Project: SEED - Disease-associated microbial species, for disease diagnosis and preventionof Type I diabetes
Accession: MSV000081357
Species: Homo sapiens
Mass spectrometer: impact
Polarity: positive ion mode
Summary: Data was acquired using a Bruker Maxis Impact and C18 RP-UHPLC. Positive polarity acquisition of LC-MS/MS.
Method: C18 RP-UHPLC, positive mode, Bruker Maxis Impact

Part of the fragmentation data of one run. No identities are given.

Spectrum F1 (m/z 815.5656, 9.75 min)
{"peaks": [[815.5646,1.00],[786.5426,0.03],[813.6117,0.02],[389.2509,0.02],[678.6049,0.02],[447.2921,0.02],[117.0902,0.02],[813.9657,0.01],[175.1334,0.01],[813.4634,0.01]]}

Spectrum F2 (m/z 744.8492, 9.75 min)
{"peaks": [[725.8360,1.00],[725.5016,0.96],[726.1714,0.60],[744.8494,0.55],[741.5867,0.30],[726.5025,0.28],[742.5914,0.21],[678.6068,0.16],[726.8406,0.11],[679.6064,0.09]]}

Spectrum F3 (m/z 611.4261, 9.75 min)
{"peaks": [[611.4308,1.00],[608.4197,0.32],[608.1675,0.16],[609.4279,0.12],[607.9254,0.10],[608.6761,0.09],[609.4843,0.07],[609.0939,0.07],[608.9255,0.05],[337.1082,0.04]]}

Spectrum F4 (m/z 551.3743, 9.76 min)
{"peaks": [[551.3745,1.00],[549.4854,0.09],[415.3182,0.07],[549.8738,0.06],[240.9166,0.05],[548.4022,0.05],[549.3994,0.05]]}

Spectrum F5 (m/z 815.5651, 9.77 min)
{"peaks": [[815.5654,1.00],[447.2964,0.01],[505.3404,0.01],[563.3807,0.01],[117.0917,0.01],[813.9652,0.01],[467.3144,0.01],[175.1336,0.01],[337.1068,0.01],[813.4644,0.01]]}

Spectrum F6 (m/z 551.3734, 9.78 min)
{"peaks": [[551.3726,1.00],[549.3918,0.04],[548.3718,0.02]]}

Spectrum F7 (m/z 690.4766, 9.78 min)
{"peaks": [[690.4756,1.00],[687.5410,0.09],[226.9547,0.07],[216.9248,0.07],[687.4811,0.05],[688.5437,0.05],[158.9650,0.04],[688.4543,0.03],[688.9596,0.02],[688.3907,0.02]]}

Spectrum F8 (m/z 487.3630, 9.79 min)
{"peaks": [[487.3634,1.00],[90.9773,0.19],[216.9226,0.10],[240.9206,0.09],[485.3486,0.08],[158.9645,0.06],[80.9484,0.05],[184.8884,0.03]]}

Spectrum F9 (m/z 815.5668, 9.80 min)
{"peaks": [[815.5659,1.00],[563.3770,0.01],[505.3385,0.01],[389.2528,0.01],[447.2956,0.01],[679.4611,0.01],[337.1062,0.01],[621.4253,0.01],[186.1252,0.01],[117.0906,0.01]]}

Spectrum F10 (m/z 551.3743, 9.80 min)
{"peaks": [[551.3741,1.00],[415.3189,0.02],[548.3771,0.01],[549.3843,0.01],[298.8801,0.01],[240.9182,0.01],[226.9545,0.01]]}

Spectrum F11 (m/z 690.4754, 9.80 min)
{"peaks": [[690.4744,1.00],[226.9544,0.11],[687.5363,0.09],[216.9243,0.09],[688.5403,0.06],[687.4780,0.06],[687.9670,0.05],[218.9225,0.03],[688.9710,0.02],[688.4565,0.02]]}

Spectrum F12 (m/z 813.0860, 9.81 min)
{"peaks": [[447.2958,1.00],[621.4221,0.84],[563.3788,0.83],[337.1069,0.72],[679.4642,0.71],[389.2529,0.71],[505.3372,0.66],[186.1255,0.64],[117.0921,0.56],[737.5067,0.48]]}

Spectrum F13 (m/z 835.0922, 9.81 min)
{"peaks": [[117.0912,1.00],[447.2952,0.99],[505.3374,0.98],[621.4216,0.94],[175.1341,0.89],[389.2539,0.83],[563.3748,0.77],[679.4616,0.70],[186.1257,0.66],[737.5048,0.60]]}

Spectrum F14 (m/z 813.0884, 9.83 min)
{"peaks": [[563.3781,1.00],[337.1077,0.99],[447.2946,0.94],[505.3363,0.94],[621.4194,0.77],[679.4597,0.75],[389.2523,0.72],[117.0911,0.65],[737.5047,0.62],[175.1342,0.49]]}

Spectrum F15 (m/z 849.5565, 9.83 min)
{"peaks": [[815.5652,1.00],[816.0665,0.99],[816.5674,0.52],[817.0715,0.19],[814.5598,0.06],[817.5753,0.06],[815.0605,0.05],[815.4536,0.03]]}

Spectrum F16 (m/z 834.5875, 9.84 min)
{"peaks": [[447.2939,1.00],[389.2532,0.92],[117.0917,0.85],[505.3360,0.83],[563.3787,0.73],[175.1334,0.73],[186.1254,0.72],[621.4220,0.70],[679.4614,0.54],[737.5066,0.49]]}

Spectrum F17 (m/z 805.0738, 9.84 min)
{"peaks": [[803.2267,1.00],[803.5607,0.67],[802.8914,0.67],[447.2954,0.03],[801.5464,0.03],[563.3751,0.02],[389.2553,0.02]]}

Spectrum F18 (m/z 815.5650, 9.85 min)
{"peaks": [[815.5653,1.00],[447.2952,0.01],[505.3361,0.01],[563.3779,0.01],[679.4644,0.01],[621.4191,0.01]]}

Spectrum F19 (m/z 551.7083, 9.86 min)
{"peaks": [[551.7085,1.00],[447.2972,0.01],[549.3773,0.01],[240.9173,0.01],[389.2456,0.01],[505.3347,0.01],[549.4220,0.01],[331.2120,0.01],[549.8746,0.01],[467.3028,0.01]]}

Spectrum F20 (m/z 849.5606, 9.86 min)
{"peaks": [[815.5650,1.00],[816.0665,0.96],[816.5682,0.54],[817.0691,0.21],[814.5575,0.09],[815.0594,0.08],[817.5707,0.05],[337.1069,0.03],[815.9386,0.03]]}

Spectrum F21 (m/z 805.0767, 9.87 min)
{"peaks": [[803.2258,1.00],[802.8920,0.78],[803.5605,0.70],[801.5485,0.06],[801.0467,0.03],[802.0496,0.03],[447.2950,0.03],[505.3349,0.02],[802.5513,0.02],[679.4619,0.02]]}

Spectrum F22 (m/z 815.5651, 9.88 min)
{"peaks": [[815.5654,1.00],[447.2945,0.01],[505.3353,0.01],[563.3774,0.01],[621.4196,0.01],[679.4615,0.01],[389.2518,0.01]]}

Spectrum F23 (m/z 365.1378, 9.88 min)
{"peaks": [[365.1385,1.00],[90.9773,0.28],[158.9640,0.19],[226.9524,0.05],[243.0988,0.05],[363.2174,0.05],[184.8918,0.04]]}

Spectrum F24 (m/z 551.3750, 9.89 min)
{"peaks": [[551.3736,1.00],[505.3273,0.01],[447.2893,0.01],[389.2543,0.01],[549.3625,0.01],[240.9192,0.01],[549.4879,0.01],[549.4134,0.01],[467.3087,0.01]]}

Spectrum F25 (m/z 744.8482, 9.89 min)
{"peaks": [[744.8478,1.00],[725.8375,0.47],[725.5020,0.39],[726.1708,0.28],[741.5896,0.22],[726.5056,0.15],[742.5910,0.12],[678.6056,0.10],[742.4913,0.05],[726.8414,0.04]]}

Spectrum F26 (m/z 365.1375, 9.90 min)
{"peaks": [[365.1380,1.00],[90.9768,0.30],[158.9647,0.17],[243.1012,0.06],[226.9550,0.04],[184.8845,0.02]]}

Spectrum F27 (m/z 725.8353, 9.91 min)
{"peaks": [[725.8356,1.00],[467.3127,0.01],[496.3308,0.01],[438.2889,0.01],[525.3544,0.01],[380.2491,0.01],[496.8315,0.01],[679.4605,0.01],[621.4241,0.01],[342.2211,0.01]]}

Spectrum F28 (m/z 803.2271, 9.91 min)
{"peaks": [[803.2255,1.00],[800.5427,0.45],[801.0424,0.44],[801.5447,0.27],[447.2953,0.02],[467.3139,0.02],[737.5021,0.02],[621.4202,0.02],[795.5453,0.02],[800.0320,0.02]]}

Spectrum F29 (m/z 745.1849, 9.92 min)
{"peaks": [[745.1835,1.00],[725.8380,0.34],[725.5032,0.30],[726.1707,0.24],[741.5870,0.11],[726.5037,0.10],[742.5896,0.07],[678.6027,0.06],[726.8406,0.04],[743.5963,0.04]]}

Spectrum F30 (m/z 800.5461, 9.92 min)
{"peaks": [[800.5420,1.00],[797.6171,0.05],[496.3361,0.04],[409.2686,0.04],[797.5701,0.04],[447.2981,0.04],[795.5513,0.03],[798.6068,0.03],[505.3335,0.03],[438.2895,0.03]]}

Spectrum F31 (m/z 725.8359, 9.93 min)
{"peaks": [[725.8356,1.00],[679.4612,0.01],[525.3569,0.01],[438.2927,0.01],[447.2938,0.01],[496.3310,0.01],[409.2667,0.01],[389.2524,0.01],[621.4255,0.01],[467.3114,0.01]]}

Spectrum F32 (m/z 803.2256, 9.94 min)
{"peaks": [[803.2255,1.00],[800.5403,0.51],[801.0432,0.45],[801.5438,0.27],[438.2888,0.02],[800.0270,0.02],[583.4033,0.02],[800.4616,0.02],[505.3380,0.02],[226.9501,0.02]]}

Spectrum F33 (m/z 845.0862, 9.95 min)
{"peaks": [[845.0875,1.00],[841.9207,0.28],[842.2536,0.23],[841.5869,0.20],[842.5887,0.14],[815.5660,0.10],[843.5776,0.08],[816.0646,0.06],[842.9242,0.05],[816.5745,0.02]]}

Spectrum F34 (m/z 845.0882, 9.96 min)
{"peaks": [[845.0876,1.00],[841.9210,0.19],[842.2553,0.16],[841.5856,0.13],[842.5922,0.09],[843.5806,0.08],[815.5649,0.05],[816.0649,0.04],[842.9238,0.03],[816.5674,0.02]]}

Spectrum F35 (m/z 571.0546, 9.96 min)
{"peaks": [[571.0560,1.00],[226.9527,0.06],[158.9645,0.04],[227.9580,0.03],[390.8575,0.03],[569.4827,0.02],[569.3172,0.02],[551.7074,0.02],[216.9205,0.01],[319.1865,0.01]]}

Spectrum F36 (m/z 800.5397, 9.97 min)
{"peaks": [[800.5425,1.00],[797.6127,0.10],[467.3069,0.07],[438.2878,0.07],[798.5466,0.07],[525.3513,0.05],[467.8133,0.05],[496.3417,0.05],[409.2699,0.05],[798.6081,0.05]]}

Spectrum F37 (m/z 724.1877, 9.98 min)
{"peaks": [[720.4977,1.00],[721.0031,0.59],[721.5013,0.36],[467.3119,0.26],[409.2675,0.25],[722.4829,0.23],[621.4164,0.20],[554.8759,0.19],[525.3510,0.17],[438.7940,0.16]]}

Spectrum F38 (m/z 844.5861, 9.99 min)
{"peaks": [[844.5854,1.00],[841.9203,0.07],[842.2538,0.06],[841.5856,0.06],[842.5876,0.03],[842.9202,0.01],[447.2936,0.01],[621.4187,0.01],[563.3765,0.01],[505.3334,0.01]]}

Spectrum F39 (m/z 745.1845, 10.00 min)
{"peaks": [[745.1825,1.00],[725.8350,0.12],[725.4980,0.12],[262.2549,0.10],[726.1688,0.08],[726.5022,0.04],[741.5873,0.04],[544.5094,0.03],[263.2574,0.02],[438.2863,0.02]]}

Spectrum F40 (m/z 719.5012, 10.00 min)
{"peaks": [[719.4948,1.00],[409.2686,0.11],[467.3095,0.11],[438.2851,0.09],[447.2987,0.08],[717.5099,0.07],[380.2491,0.06],[496.3324,0.05],[467.8095,0.05],[157.1224,0.04]]}

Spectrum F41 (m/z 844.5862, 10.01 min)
{"peaks": [[844.5860,1.00],[841.9217,0.04],[842.2552,0.03],[841.5875,0.03],[842.5882,0.02],[505.3364,0.01],[842.9189,0.01],[447.2946,0.01],[563.3780,0.01],[679.4607,0.01]]}

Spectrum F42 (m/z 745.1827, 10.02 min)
{"peaks": [[745.1834,1.00],[262.2548,0.14],[725.8391,0.11],[725.5026,0.10],[726.1685,0.07],[544.5090,0.05],[263.2575,0.03],[562.5261,0.03],[741.5875,0.03],[280.2658,0.03]]}

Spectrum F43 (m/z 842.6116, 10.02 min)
{"peaks": [[447.2960,1.00],[679.4627,0.98],[621.4220,0.94],[563.3781,0.89],[389.2512,0.78],[505.3359,0.75],[175.1330,0.67],[737.5088,0.61],[795.5448,0.55],[186.1253,0.52]]}

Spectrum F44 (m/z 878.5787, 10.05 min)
{"peaks": [[844.5872,1.00],[845.0904,0.88],[845.5904,0.53],[846.0920,0.20],[844.0794,0.07],[846.5906,0.06],[843.5778,0.05]]}

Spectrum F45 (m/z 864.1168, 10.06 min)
{"peaks": [[447.2967,1.00],[505.3391,0.99],[563.3802,0.78],[389.2542,0.76],[679.4621,0.75],[621.4228,0.74],[175.1339,0.73],[117.0911,0.71],[186.1251,0.65],[737.5056,0.60]]}

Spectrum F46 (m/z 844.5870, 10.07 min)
{"peaks": [[844.5869,1.00],[841.9196,0.02],[842.2550,0.01],[841.5856,0.01],[842.5922,0.01],[679.4630,0.01],[505.3364,0.01],[621.4193,0.01],[563.3799,0.01],[447.2949,0.01]]}

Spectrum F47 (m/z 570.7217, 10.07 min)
{"peaks": [[570.7214,1.00],[389.2503,0.01]]}

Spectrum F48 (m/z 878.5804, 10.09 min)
{"peaks": [[844.5878,1.00],[845.0905,0.94],[845.5906,0.53],[846.0922,0.20],[843.5790,0.08],[846.5934,0.07],[844.0817,0.06]]}

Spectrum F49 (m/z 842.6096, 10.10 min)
{"peaks": [[679.4625,1.00],[447.2988,0.98],[621.4216,0.98],[563.3794,0.98],[505.3394,0.84],[737.5039,0.64],[175.1342,0.61],[389.2529,0.60],[795.5463,0.60],[117.0907,0.57]]}

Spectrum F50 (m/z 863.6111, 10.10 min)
{"peaks": [[117.0913,1.00],[447.2953,0.87],[505.3365,0.82],[186.1251,0.80],[389.2534,0.76],[563.3774,0.71],[175.1344,0.71],[621.4193,0.70],[157.1043,0.67],[737.5059,0.59]]}

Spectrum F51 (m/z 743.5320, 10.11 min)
{"peaks": [[725.8374,1.00],[380.2500,0.81],[725.5083,0.71],[262.2560,0.68],[621.4207,0.58],[438.2884,0.57],[467.3123,0.53],[741.5871,0.52],[525.3551,0.51],[409.2713,0.49]]}

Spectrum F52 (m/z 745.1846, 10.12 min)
{"peaks": [[745.1850,1.00],[725.5011,0.02],[725.8362,0.02],[467.3127,0.02],[726.1678,0.02],[438.2940,0.01],[743.5635,0.01],[447.2946,0.01],[409.2714,0.01],[496.8358,0.01]]}

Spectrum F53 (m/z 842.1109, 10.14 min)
{"peaks": [[621.4191,1.00],[447.2983,0.99],[505.3363,0.82],[563.3811,0.80],[679.4608,0.79],[737.5044,0.73],[389.2546,0.66],[226.9522,0.60],[186.1258,0.60],[117.0910,0.55]]}

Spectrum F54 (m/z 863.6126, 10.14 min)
{"peaks": [[861.2665,1.00],[861.6017,0.70],[447.2943,0.58],[860.9330,0.58],[621.4188,0.54],[563.3807,0.53],[389.2525,0.50],[841.9241,0.48],[679.4649,0.48],[175.1336,0.47]]}

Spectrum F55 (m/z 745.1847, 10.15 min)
{"peaks": [[745.1848,1.00],[725.5055,0.01],[467.3130,0.01],[725.8384,0.01],[525.3564,0.01],[438.2912,0.01],[737.5089,0.01],[409.2727,0.01],[743.5671,0.01],[447.2968,0.01]]}

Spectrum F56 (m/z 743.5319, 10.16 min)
{"peaks": [[725.5022,1.00],[409.2683,0.83],[725.8365,0.80],[467.3112,0.78],[438.2910,0.72],[554.3722,0.71],[737.5099,0.69],[741.5823,0.66],[496.3309,0.61],[525.3540,0.56]]}

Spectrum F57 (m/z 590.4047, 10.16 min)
{"peaks": [[590.4039,1.00],[588.4077,0.13],[587.5529,0.13],[588.5621,0.06],[571.3926,0.03],[570.7238,0.03],[216.9251,0.02],[571.0662,0.02],[588.5026,0.01],[305.1723,0.01]]}

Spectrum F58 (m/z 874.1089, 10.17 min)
{"peaks": [[874.1105,1.00],[872.6027,0.10],[844.5895,0.09],[845.0869,0.07],[845.5870,0.04],[737.5059,0.01],[621.4199,0.01],[679.4619,0.01],[117.0910,0.01],[846.0828,0.01]]}

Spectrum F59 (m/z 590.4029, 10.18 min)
{"peaks": [[590.4037,1.00],[588.4039,0.05],[587.5536,0.05],[588.5530,0.03],[570.7188,0.02],[571.0505,0.01],[587.4301,0.01],[305.1744,0.01],[389.2577,0.01],[158.9636,0.01]]}

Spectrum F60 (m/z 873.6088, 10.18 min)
{"peaks": [[873.6077,1.00],[844.5848,0.03],[845.0875,0.02],[505.3334,0.01],[845.5909,0.01],[679.4597,0.01],[447.2964,0.01],[871.6411,0.01],[871.5976,0.01],[737.5029,0.01]]}

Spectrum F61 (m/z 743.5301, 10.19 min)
{"peaks": [[438.2914,1.00],[737.5063,0.64],[409.2723,0.60],[496.3298,0.59],[741.5927,0.51],[525.3489,0.50],[679.4612,0.50],[467.3098,0.50],[447.2935,0.48],[725.5010,0.46]]}

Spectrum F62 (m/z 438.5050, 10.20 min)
{"peaks": [[438.5065,1.00],[371.1666,0.03]]}

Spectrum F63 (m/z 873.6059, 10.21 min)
{"peaks": [[873.6057,1.00],[621.4168,0.01],[563.3766,0.01],[505.3362,0.01],[679.4611,0.01],[117.0906,0.01],[447.2916,0.01],[186.1246,0.01],[844.5815,0.01]]}

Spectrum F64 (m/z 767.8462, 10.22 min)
{"peaks": [[745.1829,1.00],[744.8466,0.78],[745.5174,0.63],[745.8503,0.32],[746.1872,0.11],[226.9523,0.09],[764.5337,0.05],[746.5234,0.04],[764.1942,0.03],[765.5494,0.03]]}

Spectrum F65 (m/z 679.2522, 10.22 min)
{"peaks": [[365.1367,1.00],[337.1052,0.53],[366.1410,0.20],[338.1080,0.13],[677.4764,0.04],[676.9772,0.03],[676.4656,0.03],[367.1468,0.03],[226.9528,0.02],[90.9769,0.02]]}

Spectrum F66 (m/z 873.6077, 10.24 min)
{"peaks": [[873.6069,1.00],[563.3765,0.01],[621.4198,0.01],[447.2946,0.01],[737.5032,0.01],[679.4648,0.01],[795.5475,0.01]]}

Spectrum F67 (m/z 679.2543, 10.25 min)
{"peaks": [[365.1371,1.00],[337.1064,0.50],[366.1430,0.24],[338.1101,0.13],[677.4647,0.05],[676.4786,0.03],[676.9647,0.03],[226.9498,0.02],[367.1440,0.02]]}

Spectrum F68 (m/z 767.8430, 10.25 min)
{"peaks": [[745.1822,1.00],[744.8494,0.86],[745.5176,0.72],[745.8523,0.37],[746.1825,0.13],[226.9535,0.09],[764.5319,0.06],[746.5198,0.05],[764.2032,0.04],[765.5869,0.04]]}

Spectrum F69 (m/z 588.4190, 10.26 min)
{"peaks": [[389.2514,1.00],[447.2955,0.99],[505.3385,0.75],[563.3829,0.59],[409.2700,0.48],[380.2539,0.45],[233.1776,0.40],[331.2110,0.39],[564.3779,0.39],[588.4207,0.37]]}

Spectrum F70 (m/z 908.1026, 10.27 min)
{"peaks": [[873.6066,1.00],[874.1096,0.85],[874.6110,0.46],[875.1132,0.22],[875.6100,0.07],[872.5996,0.06],[873.1037,0.06],[876.1221,0.02]]}

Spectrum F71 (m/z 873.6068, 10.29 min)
{"peaks": [[873.6073,1.00],[621.4213,0.01],[505.3369,0.01],[679.4615,0.01],[447.2944,0.01],[563.3798,0.01]]}

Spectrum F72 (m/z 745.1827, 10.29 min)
{"peaks": [[745.1827,1.00],[438.2899,0.01],[467.3105,0.01],[409.2690,0.01],[496.3311,0.01],[525.3520,0.01],[438.7923,0.01],[554.3735,0.01],[467.8134,0.01],[679.4620,0.01]]}

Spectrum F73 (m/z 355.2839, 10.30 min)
{"peaks": [[355.2826,1.00],[90.9766,0.20],[158.9660,0.12],[80.9483,0.10],[216.9257,0.05],[226.9526,0.04]]}

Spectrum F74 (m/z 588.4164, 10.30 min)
{"peaks": [[505.3325,1.00],[389.2552,0.95],[447.2918,0.80],[563.3743,0.59],[467.3086,0.44],[313.2021,0.43],[409.7720,0.41],[380.2458,0.38],[409.2682,0.36],[438.2914,0.35]]}

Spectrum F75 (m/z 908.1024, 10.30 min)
{"peaks": [[873.6066,1.00],[874.1085,0.92],[874.6094,0.44],[875.1104,0.19],[875.6166,0.07],[872.6002,0.05],[873.1006,0.04],[876.1144,0.02]]}

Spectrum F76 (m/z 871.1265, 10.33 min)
{"peaks": [[679.4636,1.00],[621.4209,0.95],[505.3356,0.94],[389.2534,0.92],[563.3786,0.90],[868.5623,0.88],[737.5060,0.81],[447.2968,0.79],[869.0690,0.76],[186.1249,0.68]]}

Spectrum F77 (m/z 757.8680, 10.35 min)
{"peaks": [[737.5030,1.00],[467.3090,0.82],[438.2913,0.80],[496.3337,0.77],[447.2940,0.76],[409.2681,0.71],[621.4210,0.65],[679.4646,0.61],[563.3766,0.60],[496.8336,0.58]]}

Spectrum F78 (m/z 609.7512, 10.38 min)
{"peaks": [[609.7499,1.00],[590.0684,0.07],[590.4073,0.07],[607.9156,0.06],[590.7432,0.03],[608.1661,0.03],[608.0745,0.02],[607.5278,0.02],[447.2950,0.01],[226.9538,0.01]]}

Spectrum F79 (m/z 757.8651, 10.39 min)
{"peaks": [[737.5009,1.00],[389.2518,0.94],[467.3104,0.91],[679.4631,0.82],[438.2907,0.80],[447.2929,0.80],[496.3337,0.79],[409.2678,0.76],[525.3514,0.63],[226.9515,0.60]]}

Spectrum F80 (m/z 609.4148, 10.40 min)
{"peaks": [[609.4159,1.00],[590.0674,0.02],[590.4061,0.01],[590.7355,0.01],[226.9532,0.01],[607.5323,0.01],[158.9638,0.01],[505.3344,0.01]]}

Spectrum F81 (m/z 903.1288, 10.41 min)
{"peaks": [[903.1297,1.00],[901.6211,0.17],[874.1085,0.05],[873.6078,0.05],[874.6090,0.02],[226.9529,0.01],[900.6173,0.01],[447.2948,0.01],[563.3817,0.01],[621.4225,0.01]]}

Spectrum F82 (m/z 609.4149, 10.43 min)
{"peaks": [[609.4149,1.00],[563.3750,0.01]]}

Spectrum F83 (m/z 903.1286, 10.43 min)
{"peaks": [[903.1290,1.00],[901.6199,0.13],[873.6033,0.01],[679.4594,0.01],[563.3776,0.01],[874.1129,0.01],[621.4170,0.01],[447.2938,0.01],[117.0908,0.01],[226.9528,0.01]]}

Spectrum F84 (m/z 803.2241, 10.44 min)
{"peaks": [[803.2253,1.00],[801.6077,0.20],[744.8517,0.06],[745.5161,0.05],[745.1836,0.04],[226.9538,0.02],[745.8436,0.02],[467.3141,0.01],[409.7674,0.01],[129.9892,0.01]]}

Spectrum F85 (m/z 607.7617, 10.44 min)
{"peaks": [[447.2941,1.00],[505.3360,0.72],[265.9642,0.69],[389.2498,0.65],[563.3826,0.46],[226.9514,0.44],[351.2300,0.44],[409.2690,0.42],[605.4243,0.41],[117.0923,0.38]]}

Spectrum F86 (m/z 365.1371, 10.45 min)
{"peaks": [[365.1366,1.00],[90.9762,0.49],[158.9651,0.28],[226.9542,0.11],[243.1005,0.06],[105.0332,0.05],[129.9902,0.02]]}

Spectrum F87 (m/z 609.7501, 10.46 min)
{"peaks": [[609.7498,1.00],[609.4153,0.96],[610.0840,0.59],[608.7437,0.11],[609.0778,0.11],[609.9308,0.01],[608.4136,0.01]]}

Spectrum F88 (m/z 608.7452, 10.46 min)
{"peaks": [[608.7435,1.00],[389.2524,0.04],[447.2949,0.04],[505.3347,0.03],[563.3797,0.03],[409.7672,0.02],[409.2690,0.02],[467.3099,0.02],[313.2000,0.02],[438.2860,0.02]]}

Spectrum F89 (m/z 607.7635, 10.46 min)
{"peaks": [[447.2932,1.00],[505.3375,0.94],[563.3773,0.73],[389.2523,0.70],[438.2856,0.54],[331.2114,0.45],[117.0906,0.45],[380.2486,0.42],[604.4904,0.40],[226.9542,0.39]]}

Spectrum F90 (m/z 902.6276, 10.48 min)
{"peaks": [[902.6268,1.00],[505.3347,0.01],[563.3777,0.01],[621.4191,0.01],[679.4612,0.01],[737.5033,0.01],[795.5471,0.01],[447.2950,0.01],[389.2517,0.01]]}

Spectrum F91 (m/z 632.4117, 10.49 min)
{"peaks": [[609.7491,1.00],[609.4142,0.94],[610.0860,0.62],[610.4178,0.25],[226.9513,0.24],[158.9645,0.12],[609.0801,0.11],[610.7543,0.08],[608.7455,0.07],[609.3428,0.03]]}

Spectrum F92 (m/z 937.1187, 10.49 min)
{"peaks": [[902.6264,1.00],[903.1286,0.94],[903.6316,0.47],[904.1326,0.23],[904.6356,0.06],[901.6147,0.05],[902.1225,0.05],[905.1299,0.02]]}

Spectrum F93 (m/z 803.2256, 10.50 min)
{"peaks": [[803.2255,1.00],[801.6081,0.21],[745.1849,0.07],[744.8474,0.06],[226.9510,0.05],[745.5121,0.04],[745.8562,0.03],[800.5635,0.02],[599.4698,0.02],[467.3167,0.02]]}

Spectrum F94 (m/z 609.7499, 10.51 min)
{"peaks": [[609.7501,1.00],[447.2936,0.01]]}

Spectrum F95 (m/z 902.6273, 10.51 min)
{"peaks": [[902.6278,1.00],[563.3756,0.01],[679.4656,0.01]]}

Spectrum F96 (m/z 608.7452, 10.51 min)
{"peaks": [[608.7432,1.00],[447.2942,0.10],[389.2538,0.07],[563.3773,0.07],[505.3385,0.07],[438.2911,0.07],[467.3072,0.05],[409.2670,0.04],[351.2271,0.04],[226.9512,0.03]]}

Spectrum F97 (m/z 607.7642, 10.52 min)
{"peaks": [[447.2935,1.00],[505.3365,0.81],[389.2531,0.80],[563.3799,0.77],[467.3083,0.70],[438.2911,0.52],[380.2479,0.48],[409.2709,0.48],[117.0917,0.47],[351.2278,0.41]]}

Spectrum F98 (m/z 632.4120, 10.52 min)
{"peaks": [[609.7509,1.00],[609.4152,0.92],[610.0848,0.58],[610.4181,0.24],[226.9525,0.15],[158.9645,0.10],[610.7542,0.08],[629.0980,0.07],[609.0756,0.05],[629.4447,0.04]]}

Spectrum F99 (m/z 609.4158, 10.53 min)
{"peaks": [[609.7501,1.00],[609.4158,0.93],[609.0783,0.03],[608.7444,0.03],[609.5992,0.01]]}

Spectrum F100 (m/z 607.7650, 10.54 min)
{"peaks": [[389.2530,1.00],[447.2965,0.96],[380.2487,0.76],[563.3782,0.73],[505.3376,0.70],[409.2699,0.62],[438.2892,0.56],[604.9026,0.35],[564.3843,0.34],[496.3300,0.32]]}

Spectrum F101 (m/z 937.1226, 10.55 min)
{"peaks": [[902.6285,1.00],[903.1300,0.96],[903.6315,0.56],[904.1334,0.22],[904.6375,0.08],[903.0184,0.02],[901.6152,0.02]]}

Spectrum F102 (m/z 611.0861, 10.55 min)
{"peaks": [[609.4155,1.00],[609.0784,0.02],[608.7430,0.02]]}

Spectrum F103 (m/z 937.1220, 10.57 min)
{"peaks": [[902.6273,1.00],[903.1285,0.84],[903.6321,0.49],[904.1340,0.21],[904.6339,0.08],[933.1505,0.02],[905.1360,0.02]]}

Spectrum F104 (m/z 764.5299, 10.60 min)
{"peaks": [[764.5297,1.00],[745.1818,0.69],[744.8488,0.68],[745.5171,0.45],[745.8509,0.18],[746.1869,0.09],[226.9519,0.07],[746.5208,0.03],[525.3480,0.02],[216.9238,0.02]]}

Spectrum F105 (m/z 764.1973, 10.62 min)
{"peaks": [[764.1957,1.00],[745.1843,0.46],[744.8469,0.44],[745.5180,0.28],[745.8475,0.13],[226.9526,0.06],[746.1851,0.05],[525.3550,0.02],[745.3047,0.02],[216.9242,0.02]]}

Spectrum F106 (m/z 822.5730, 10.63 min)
{"peaks": [[822.5743,1.00],[803.2247,0.04],[802.8942,0.04],[803.5606,0.04],[226.9509,0.03],[803.8954,0.02],[804.2298,0.02],[438.2943,0.02],[554.8737,0.01],[496.8421,0.01]]}

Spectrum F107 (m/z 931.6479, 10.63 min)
{"peaks": [[931.6495,1.00],[902.6266,0.15],[903.1306,0.09],[903.6342,0.03],[792.5967,0.02],[793.6084,0.01],[226.9520,0.01],[215.1449,0.01],[929.6178,0.01],[679.4681,0.01]]}

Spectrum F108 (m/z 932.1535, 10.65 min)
{"peaks": [[932.1496,1.00],[930.6409,0.18],[902.6283,0.08],[903.1313,0.05],[903.6328,0.02],[930.5567,0.01],[226.9527,0.01],[117.0913,0.01],[737.5057,0.01],[679.4609,0.01]]}

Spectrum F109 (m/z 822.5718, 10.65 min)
{"peaks": [[822.5721,1.00],[802.8875,0.05],[803.2239,0.04],[226.9517,0.03],[803.5630,0.02],[438.2892,0.02],[216.9218,0.01],[447.2979,0.01],[764.5220,0.01],[554.3702,0.01]]}

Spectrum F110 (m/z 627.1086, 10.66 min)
{"peaks": [[625.5050,1.00],[226.9521,0.84],[317.1723,0.83],[216.9227,0.66],[158.9633,0.41],[447.2942,0.41],[389.2540,0.39],[621.4172,0.35],[505.3389,0.32],[438.2967,0.27]]}

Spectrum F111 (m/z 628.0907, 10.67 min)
{"peaks": [[628.0908,1.00],[317.1733,0.07],[226.9520,0.05],[625.5027,0.04],[621.4154,0.03],[505.3407,0.03],[447.2923,0.03],[563.3787,0.03],[216.9234,0.03],[158.9641,0.02]]}

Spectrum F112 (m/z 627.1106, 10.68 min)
{"peaks": [[226.9515,1.00],[317.1740,0.99],[625.4997,0.81],[216.9237,0.64],[389.2510,0.62],[505.3329,0.61],[447.2964,0.57],[621.4196,0.56],[158.9651,0.48],[563.3779,0.45]]}

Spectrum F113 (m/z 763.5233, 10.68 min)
{"peaks": [[745.1823,1.00],[763.5208,0.96],[744.8464,0.82],[745.5170,0.47],[745.8493,0.31],[226.9530,0.20],[216.9225,0.08],[746.1824,0.08],[467.3101,0.07],[761.5703,0.06]]}

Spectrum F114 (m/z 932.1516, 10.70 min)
{"peaks": [[932.1511,1.00],[930.6428,0.09],[505.3297,0.01],[621.4198,0.01],[737.5049,0.01],[563.3763,0.01]]}

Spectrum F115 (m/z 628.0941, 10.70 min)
{"peaks": [[628.0921,1.00],[317.1740,0.08],[226.9533,0.05],[447.2956,0.05],[625.5002,0.04],[621.4217,0.04],[505.3355,0.04],[563.3756,0.03],[438.2904,0.03],[389.2505,0.03]]}

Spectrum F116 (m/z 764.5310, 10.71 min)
{"peaks": [[764.5309,1.00],[745.1820,0.16],[744.8451,0.11],[745.5172,0.09],[745.8527,0.04],[226.9515,0.02],[746.1852,0.02],[496.3307,0.01],[467.3108,0.01],[158.9646,0.01]]}

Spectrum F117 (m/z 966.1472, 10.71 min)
{"peaks": [[931.6501,1.00],[932.1521,0.86],[932.6514,0.53],[933.1550,0.24],[933.6578,0.07],[930.6447,0.06],[931.1451,0.05],[226.9520,0.03],[420.8849,0.03],[934.1588,0.02]]}

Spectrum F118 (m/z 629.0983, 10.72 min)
{"peaks": [[629.0981,1.00],[447.2957,0.01]]}
